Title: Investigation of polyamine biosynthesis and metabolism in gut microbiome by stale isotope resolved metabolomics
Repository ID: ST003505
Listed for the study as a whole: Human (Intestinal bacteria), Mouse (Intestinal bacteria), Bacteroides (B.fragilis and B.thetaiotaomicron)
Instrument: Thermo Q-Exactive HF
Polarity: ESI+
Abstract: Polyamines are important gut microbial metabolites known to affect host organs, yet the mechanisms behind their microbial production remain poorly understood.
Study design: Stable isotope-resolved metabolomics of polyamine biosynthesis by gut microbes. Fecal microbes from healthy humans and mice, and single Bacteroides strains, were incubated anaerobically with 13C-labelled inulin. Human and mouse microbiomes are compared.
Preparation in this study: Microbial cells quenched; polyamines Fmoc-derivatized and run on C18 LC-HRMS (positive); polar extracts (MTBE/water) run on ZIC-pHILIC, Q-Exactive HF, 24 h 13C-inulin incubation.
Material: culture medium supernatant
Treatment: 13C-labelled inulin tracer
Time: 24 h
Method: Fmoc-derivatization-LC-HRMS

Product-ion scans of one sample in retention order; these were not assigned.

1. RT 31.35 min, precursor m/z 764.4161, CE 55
83.0006 = 74; 88.9561 = 65; 259.2188 = 71; 743.7277 = 100

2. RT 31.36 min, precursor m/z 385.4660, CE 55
77.0012 = 55; 80.0771 = 61; 244.1390 = 83; 263.9628 = 100; 334.1411 = 85

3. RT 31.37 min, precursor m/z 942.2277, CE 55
77.1047 = 80; 314.8641 = 91; 595.7595 = 100; 646.0195 = 93

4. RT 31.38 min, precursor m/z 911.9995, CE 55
165.8062 = 88; 278.7869 = 76; 435.5340 = 78; 497.7561 = 83; 708.6537 = 100; 779.2770 = 100

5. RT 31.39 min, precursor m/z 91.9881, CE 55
59.0159 = 91; 59.3790 = 100; 61.8844 = 90; 62.4783 = 85; 80.8954 = 87

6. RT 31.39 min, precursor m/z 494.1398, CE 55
71.9400 = 89; 76.8968 = 87; 95.0436 = 91; 95.9925 = 93; 116.8813 = 86; 158.1812 = 82; 243.1323 = 100; 470.3656 = 100

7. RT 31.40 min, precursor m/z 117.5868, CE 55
52.5954 = 85; 57.8463 = 100; 63.1869 = 85; 85.7206 = 97; 102.6897 = 99; 113.6502 = 100

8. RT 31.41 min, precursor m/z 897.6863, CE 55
155.0580 = 69; 237.0117 = 61; 346.6703 = 75; 486.4895 = 100; 532.3831 = 80; 738.0375 = 72; 827.5851 = 76

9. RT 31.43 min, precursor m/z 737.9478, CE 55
282.7171 = 87; 288.2591 = 82; 332.3423 = 80; 588.5345 = 98; 663.8666 = 100

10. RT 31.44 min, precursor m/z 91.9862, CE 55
55.5708 = 79; 65.7550 = 100; 77.3427 = 80; 86.1408 = 81

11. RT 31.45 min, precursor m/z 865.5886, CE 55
110.1446 = 100; 211.2215 = 82; 232.9501 = 70; 314.2552 = 73; 394.1479 = 85; 661.3127 = 90

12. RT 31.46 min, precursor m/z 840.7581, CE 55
65.0684 = 74; 133.5070 = 81; 166.7462 = 97; 345.2943 = 92; 748.2170 = 100

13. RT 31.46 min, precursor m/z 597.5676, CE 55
85.0286 = 80; 236.0432 = 90; 274.8388 = 94; 290.1190 = 95; 480.8614 = 93; 503.8616 = 100

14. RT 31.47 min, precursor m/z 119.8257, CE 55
52.1993 = 85; 53.0047 = 86; 53.3938 = 78; 53.4012 = 100

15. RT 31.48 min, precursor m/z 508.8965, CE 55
78.9545 = 74; 138.0582 = 80; 193.1036 = 81; 208.8733 = 79; 351.1833 = 100

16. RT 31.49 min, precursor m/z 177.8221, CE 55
58.9571 = 85; 70.0263 = 76; 87.1167 = 80; 91.8937 = 78; 111.0499 = 71; 119.0384 = 80; 123.0848 = 85; 124.9974 = 100; 137.8365 = 85; 146.0785 = 74; 160.0954 = 88; 161.0443 = 73; 163.1904 = 77; 169.9462 = 80

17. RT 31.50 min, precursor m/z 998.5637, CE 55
92.9916 = 88; 165.9453 = 80; 439.0627 = 93; 520.0751 = 97; 653.0071 = 100

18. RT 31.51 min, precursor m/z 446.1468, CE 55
54.8517 = 84; 65.5081 = 83; 73.0131 = 91; 81.6977 = 79; 399.5503 = 100

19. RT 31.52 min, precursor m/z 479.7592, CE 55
51.9312 = 76; 345.3919 = 100; 367.7922 = 97; 402.0672 = 89

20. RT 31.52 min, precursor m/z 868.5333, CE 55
281.8590 = 87; 294.9886 = 100; 360.2342 = 89; 585.0336 = 97

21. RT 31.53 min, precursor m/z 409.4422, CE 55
50.9994 = 74; 92.1285 = 74; 116.1307 = 83; 120.0621 = 82; 147.0693 = 100; 166.0202 = 79; 195.2408 = 77

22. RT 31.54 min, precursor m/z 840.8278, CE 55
166.9682 = 72; 205.2345 = 67; 229.9279 = 72; 238.3011 = 76; 616.0387 = 100; 634.5233 = 81; 646.2484 = 87; 718.5780 = 73

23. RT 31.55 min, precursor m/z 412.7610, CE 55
94.9650 = 79; 171.0656 = 88; 187.9828 = 100; 315.9539 = 83; 324.0536 = 86; 363.2187 = 92

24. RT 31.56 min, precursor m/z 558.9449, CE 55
50.7092 = 72; 52.5597 = 75; 55.7019 = 73; 63.0029 = 73; 63.5389 = 84; 97.6743 = 89; 97.8261 = 84; 135.6379 = 87; 220.9131 = 86; 557.3929 = 100

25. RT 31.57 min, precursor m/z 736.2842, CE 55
52.3981 = 74; 55.5866 = 73; 57.1597 = 75; 62.8523 = 82; 76.7019 = 93; 85.8802 = 85; 123.3438 = 100; 393.7106 = 97

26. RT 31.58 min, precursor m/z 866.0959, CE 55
92.0725 = 86; 240.8448 = 80; 277.3101 = 82; 702.6632 = 100

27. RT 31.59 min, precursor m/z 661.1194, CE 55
51.8483 = 75; 56.0247 = 68; 61.4202 = 71; 74.6171 = 87; 92.9866 = 88; 98.5681 = 78; 138.2905 = 79; 167.2912 = 100; 173.2655 = 79; 435.5349 = 80

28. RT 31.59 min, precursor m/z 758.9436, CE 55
55.9647 = 66; 58.0038 = 85; 155.0766 = 81; 283.8528 = 89; 305.7218 = 85; 487.5349 = 100

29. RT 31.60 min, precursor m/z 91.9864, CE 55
53.6885 = 100; 61.3841 = 100

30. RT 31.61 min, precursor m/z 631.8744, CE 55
85.9462 = 82; 100.0006 = 77; 169.1208 = 85; 442.0911 = 88; 449.7635 = 100

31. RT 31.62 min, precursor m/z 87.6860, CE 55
64.4940 = 90; 71.4404 = 86; 73.8362 = 100

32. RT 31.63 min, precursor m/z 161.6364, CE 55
53.5239 = 73; 53.5921 = 87; 54.4843 = 82; 63.6662 = 94; 75.7966 = 78; 141.0382 = 85; 142.5683 = 100; 155.9483 = 87

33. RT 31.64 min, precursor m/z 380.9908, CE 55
52.8536 = 70; 55.1148 = 87; 61.8827 = 72; 66.9424 = 79; 71.9275 = 93; 78.1385 = 86; 111.3961 = 85; 165.6697 = 92; 207.2739 = 100; 335.2835 = 96

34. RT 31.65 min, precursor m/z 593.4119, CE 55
61.9843 = 78; 68.2715 = 73; 73.9580 = 75; 82.8212 = 87; 259.5210 = 100

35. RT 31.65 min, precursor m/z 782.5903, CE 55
81.9413 = 80; 326.8796 = 92; 394.4457 = 86; 409.1537 = 94; 445.1310 = 91; 451.9773 = 85; 553.2115 = 85; 700.6108 = 100

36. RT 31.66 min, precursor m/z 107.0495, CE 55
50.7644 = 64; 55.7959 = 74; 55.9637 = 100; 60.1006 = 77

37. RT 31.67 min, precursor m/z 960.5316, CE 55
66.9583 = 73; 90.9526 = 98; 209.8361 = 91; 777.0353 = 100

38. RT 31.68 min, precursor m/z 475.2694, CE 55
51.2826 = 69; 56.5208 = 89; 95.5745 = 96; 116.9122 = 79; 118.7920 = 90; 122.2258 = 89; 203.2877 = 96; 228.3025 = 77; 228.5092 = 79; 233.7010 = 81; 407.4717 = 100

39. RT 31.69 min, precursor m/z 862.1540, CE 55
81.9899 = 83; 149.8194 = 83; 247.8134 = 85; 271.1396 = 88; 397.4570 = 98; 694.7084 = 93; 736.9024 = 100

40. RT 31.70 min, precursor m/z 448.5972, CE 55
61.1338 = 74; 107.9849 = 97; 111.2536 = 80; 165.6308 = 92; 256.8050 = 85; 258.2467 = 83; 259.3720 = 86; 274.5093 = 85; 318.4716 = 100; 320.6219 = 95

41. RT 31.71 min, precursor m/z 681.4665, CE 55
86.9564 = 66; 198.7807 = 89; 280.8193 = 84; 281.1141 = 100; 288.9966 = 86; 383.9964 = 75; 605.1177 = 78

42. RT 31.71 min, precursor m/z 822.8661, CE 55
62.9730 = 83; 190.8757 = 94; 304.1894 = 94; 477.3130 = 100

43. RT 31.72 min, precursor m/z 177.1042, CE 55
51.4373 = 85; 51.7953 = 81; 59.0452 = 81; 59.4009 = 93; 134.1677 = 100

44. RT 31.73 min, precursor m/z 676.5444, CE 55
101.1024 = 81; 114.8965 = 92; 194.1402 = 89; 275.2229 = 100; 369.4138 = 98; 398.2794 = 82; 403.9867 = 92

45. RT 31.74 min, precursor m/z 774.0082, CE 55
56.9841 = 81; 61.9052 = 84; 64.0339 = 76; 103.0825 = 97; 105.9443 = 84; 362.8821 = 87; 531.9156 = 99; 558.7333 = 100; 610.5031 = 94

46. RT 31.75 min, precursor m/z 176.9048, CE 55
54.6443 = 70; 64.9121 = 76; 65.2368 = 85; 83.9596 = 81; 106.1969 = 87; 118.4000 = 88; 140.7815 = 100

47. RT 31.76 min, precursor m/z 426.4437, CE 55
53.9868 = 64; 54.5029 = 72; 54.5357 = 69; 55.8057 = 71; 61.4263 = 75; 70.5896 = 74; 126.5074 = 77; 139.2584 = 79; 145.4057 = 81; 145.5653 = 74; 173.3914 = 84; 247.6532 = 81; 273.8022 = 100

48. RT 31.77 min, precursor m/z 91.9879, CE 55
57.6478 = 84; 64.5548 = 92; 67.5443 = 90; 69.0785 = 89; 72.8341 = 100; 75.9508 = 80; 86.8605 = 96

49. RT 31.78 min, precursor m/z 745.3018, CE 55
200.8465 = 95; 237.7964 = 88; 243.0368 = 98; 410.4860 = 95; 426.7119 = 99; 473.1765 = 100

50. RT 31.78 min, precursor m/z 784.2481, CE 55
85.9469 = 86; 146.0028 = 100; 643.2083 = 83; 745.3746 = 91

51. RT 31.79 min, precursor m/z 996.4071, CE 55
168.9951 = 92; 234.2188 = 93; 381.8133 = 87; 457.4061 = 100; 633.1163 = 93

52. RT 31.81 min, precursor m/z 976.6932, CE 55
79.1353 = 70; 82.0772 = 60; 132.4917 = 78; 352.8554 = 91; 418.5851 = 100; 435.9229 = 88

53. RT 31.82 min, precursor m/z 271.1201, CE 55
57.3400 = 100; 93.2758 = 93; 133.0110 = 96; 137.8382 = 93

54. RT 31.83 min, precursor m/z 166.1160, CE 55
50.8149 = 80; 52.4942 = 76; 55.8395 = 86; 56.8672 = 73; 73.1290 = 76; 77.4273 = 80; 106.1406 = 100; 113.1931 = 77

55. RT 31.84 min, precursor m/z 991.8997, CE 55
139.0387 = 69; 375.7097 = 69; 399.3889 = 75; 505.0983 = 73; 599.3068 = 97; 832.9109 = 99; 935.5488 = 100

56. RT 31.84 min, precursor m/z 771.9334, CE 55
100.8541 = 72; 141.1796 = 77; 195.0706 = 90; 277.8095 = 85; 397.4387 = 100; 423.0407 = 88; 533.4194 = 94; 767.4592 = 97

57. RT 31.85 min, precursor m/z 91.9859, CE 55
50.3616 = 88; 59.7016 = 99; 73.7448 = 100

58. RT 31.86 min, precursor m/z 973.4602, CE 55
88.0320 = 86; 248.2607 = 74; 275.2191 = 85; 299.9218 = 98; 334.3021 = 100; 661.2986 = 90; 941.1844 = 90

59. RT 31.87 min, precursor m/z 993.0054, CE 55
295.8228 = 82; 361.4097 = 100; 375.1718 = 80; 705.4772 = 86

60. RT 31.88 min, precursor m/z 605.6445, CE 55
55.0653 = 81; 93.0462 = 80; 180.0815 = 88; 233.9848 = 80; 389.6681 = 81; 439.4177 = 100
